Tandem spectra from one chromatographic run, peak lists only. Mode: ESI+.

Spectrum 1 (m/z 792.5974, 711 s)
VERY STRONG: 792.6003
MEDIUM: 105.0769 118.0957 163.0822 175.1346 291.2140 293.2265 309.2798 496.8419 505.3581 622.4105 629.9301 789.5983 790.5728

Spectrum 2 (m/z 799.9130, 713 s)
VERY STRONG: 117.0900 175.1312 233.1719 438.2841
STRONG: 115.0776 157.1216 283.2617 409.2601 447.2918 505.3403 513.3872 737.5023 795.5429 797.6440

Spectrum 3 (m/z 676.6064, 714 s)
VERY STRONG: 365.1342
STRONG: 283.2601 337.1026 366.1368
MEDIUM: 284.2638 338.1081
WEAK: 227.1989 285.2711 361.2366 363.2065 365.2682 389.2508 563.3826 673.5101

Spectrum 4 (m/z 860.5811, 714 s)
VERY STRONG: 792.5939 793.5980
STRONG: 175.1358 215.1687 233.1690 249.1107 309.2765 467.7940 496.3362 621.4117 794.6025 795.5472 857.6492 858.0835

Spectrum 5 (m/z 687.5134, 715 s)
VERY STRONG: 403.2443 687.5210
STRONG: 239.0522 401.2325 404.2499 684.5415 685.4954 685.5300
MEDIUM: 151.1084 242.1472 283.2597 319.1690 371.2512 578.3680

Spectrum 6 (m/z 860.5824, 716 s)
VERY STRONG: 792.5978
STRONG: 793.5977 814.5685 857.6439 858.0896 858.5854 858.6215
MEDIUM: 115.0759 175.1307 233.1699 309.2643 310.2822 418.2834 860.5849

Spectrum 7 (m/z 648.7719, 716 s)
VERY STRONG: 337.1033
MEDIUM: 338.1077 447.2880
WEAK: 117.0893 249.1061 389.2465 409.2710 438.2796 621.4141 645.4823 646.4999 648.7792

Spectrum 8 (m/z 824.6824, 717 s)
VERY STRONG: 255.2306
STRONG: 256.2346 283.2577 297.2763 821.6118 821.6921 824.6746
MEDIUM: 151.1526 249.1150 284.2727 523.3806 822.2375 822.6741 823.0790

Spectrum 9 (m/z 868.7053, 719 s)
VERY STRONG: 255.2310 868.7046
STRONG: 147.1164 256.2321 323.1129 865.6656 866.6334 866.6761
MEDIUM: 109.0986 119.0787 133.0882 280.1988 289.2055 362.1612

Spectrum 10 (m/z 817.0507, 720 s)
VERY STRONG: 309.2775 814.5709 817.0424
STRONG: 149.0951 249.1090 310.2846 342.7460 425.3779 513.3948 514.3943 813.5948 814.0717 815.0716
MEDIUM: 814.6869

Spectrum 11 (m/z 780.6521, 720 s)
VERY STRONG: 255.2310 283.2603
STRONG: 149.0954 153.0937 256.2363 284.2635 297.2768 777.6022
MEDIUM: 133.0838 177.1207 283.3033 381.1911 680.4629 778.6260

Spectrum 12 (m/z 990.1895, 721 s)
VERY STRONG: 987.2108 987.7104 988.2133 990.1857
STRONG: 175.1344 215.1444 233.1759 244.1603 273.1898 302.2186 331.2208 387.2382 505.3312 986.6915

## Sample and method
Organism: Homo sapiens
MS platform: maXis
Study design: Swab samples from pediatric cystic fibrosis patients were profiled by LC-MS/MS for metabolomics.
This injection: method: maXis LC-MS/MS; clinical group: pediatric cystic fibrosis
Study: Pediatric CF samples
